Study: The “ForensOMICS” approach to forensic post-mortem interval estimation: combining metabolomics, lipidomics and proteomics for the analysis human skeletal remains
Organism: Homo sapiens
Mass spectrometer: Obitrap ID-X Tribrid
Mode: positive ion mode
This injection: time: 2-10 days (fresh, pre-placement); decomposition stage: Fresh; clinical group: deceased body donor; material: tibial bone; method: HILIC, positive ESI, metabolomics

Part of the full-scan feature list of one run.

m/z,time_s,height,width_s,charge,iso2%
606.368,196,6.6e4,6,-,-
614.482,196,6.5e4,29,-,-
858.599,196,6.4e4,26,-,-
498.255,196,5.6e4,6,-,-
331.197,196,5.6e4,2,-,-
514.389,196,5.6e4,26,-,-
436.218,196,5.5e4,6,-,-
252.074,196,2.7e5,5,-,-
475.218,196,2.0e5,5,1,-
613.354,196,9.7e4,5,-,-
241.129,196,8.3e4,16,-,-
495.292,196,6.8e4,4,-,-
280.127,196,6.7e4,9,-,-
201.123,196,5.6e4,6,-,-
342.212,197,1.3e5,4,-,-
319.136,197,4.2e5,6,1,-
297.154,197,3.4e5,6,-,-
314.180,197,3.0e5,6,-,-
338.131,197,2.2e5,6,-,-
196.107,197,2.0e5,5,-,-
436.179,197,1.3e5,6,-,-
494.811,197,1.1e5,10,-,-
520.236,197,8.8e4,6,-,-
508.456,197,8.0e4,22,-,-
243.181,197,7.8e4,3,-,-
517.273,197,7.3e4,3,-,-
471.794,197,6.8e4,9,-,-
316.149,198,2.0e5,6,-,-
814.574,198,1.1e5,22,-,-
414.198,198,8.9e4,5,-,-
594.945,198,7.0e4,17,-,-
258.144,198,6.1e4,5,-,-
308.157,198,1.8e5,4,-,-
131.081,198,9.3e4,5,-,-
368.192,198,6.3e4,6,-,-
412.218,198,5.9e4,17,-,-
321.152,199,2.6e5,5,-,-
224.100,199,2.5e5,6,-,-
248.100,199,1.6e5,4,-,-
157.097,199,1.6e5,5,-,-
282.144,199,1.3e5,5,-,-
306.144,199,1.1e5,5,-,-
328.126,199,1.0e5,4,-,-
351.163,199,9.0e4,5,-,-
902.125,199,8.8e4,12,-,-
636.444,199,8.0e4,5,-,-
844.082,199,7.3e4,16,-,-
267.131,199,6.6e4,6,-,-
312.116,199,6.6e4,3,-,-
312.154,199,6.3e4,5,-,-
921.688,199,6.3e4,15,-,-
122.096,199,6.1e4,6,-,-
612.424,199,6.1e4,12,-,-
209.091,199,5.7e4,4,-,-
540.445,199,5.6e4,25,-,-
792.059,200,3.6e5,17,-,-
623.952,200,3.3e5,27,1,-
253.127,200,2.9e5,5,-,-
298.185,200,1.8e5,6,-,-
836.085,200,1.7e5,13,-,-
668.480,200,1.3e5,29,-,-
226.118,200,1.1e5,5,-,-
357.224,200,1.1e5,5,-,-
749.036,200,1.1e5,19,-,-
180.138,200,9.4e4,4,-,-
198.123,200,8.7e4,5,-,-
552.482,200,8.5e4,18,-,-
469.360,200,7.7e4,26,-,-
240.231,200,7.5e4,5,-,-
225.123,200,6.3e4,5,-,-
197.128,200,6.2e4,5,-,-
833.636,200,5.9e4,26,-,-
628.381,200,5.7e4,8,-,-
190.097,200,1.5e5,4,-,-
924.137,200,6.0e4,22,-,-
261.126,201,7.2e4,3,-,-
156.113,201,2.9e5,5,-,-
245.185,201,7.9e4,5,-,-
339.165,201,5.7e4,6,-,-
185.091,202,1.8e5,9,-,-
142.122,202,1.2e5,5,-,-
744.581,202,9.0e4,17,-,-
377.143,202,5.8e4,7,-,-
151.061,202,3.7e5,5,-,-
335.169,202,7.3e4,7,-,-
542.328,202,6.2e4,6,-,-
128.070,203,1.0e5,5,-,-
406.205,204,1.1e5,5,-,-
309.152,204,1.1e5,5,-,-
355.160,204,9.7e4,6,-,-
419.190,204,6.7e4,5,-,-
489.244,204,6.3e4,6,-,-
295.226,204,5.7e4,8,-,-
384.224,204,1.7e5,5,-,-
102.127,204,1.5e5,5,-,-
397.207,204,1.4e5,5,-,-
550.418,204,1.2e5,30,-,-
455.260,204,1.1e5,6,-,-
209.101,204,9.1e4,5,-,-
268.089,204,8.9e4,5,-,-
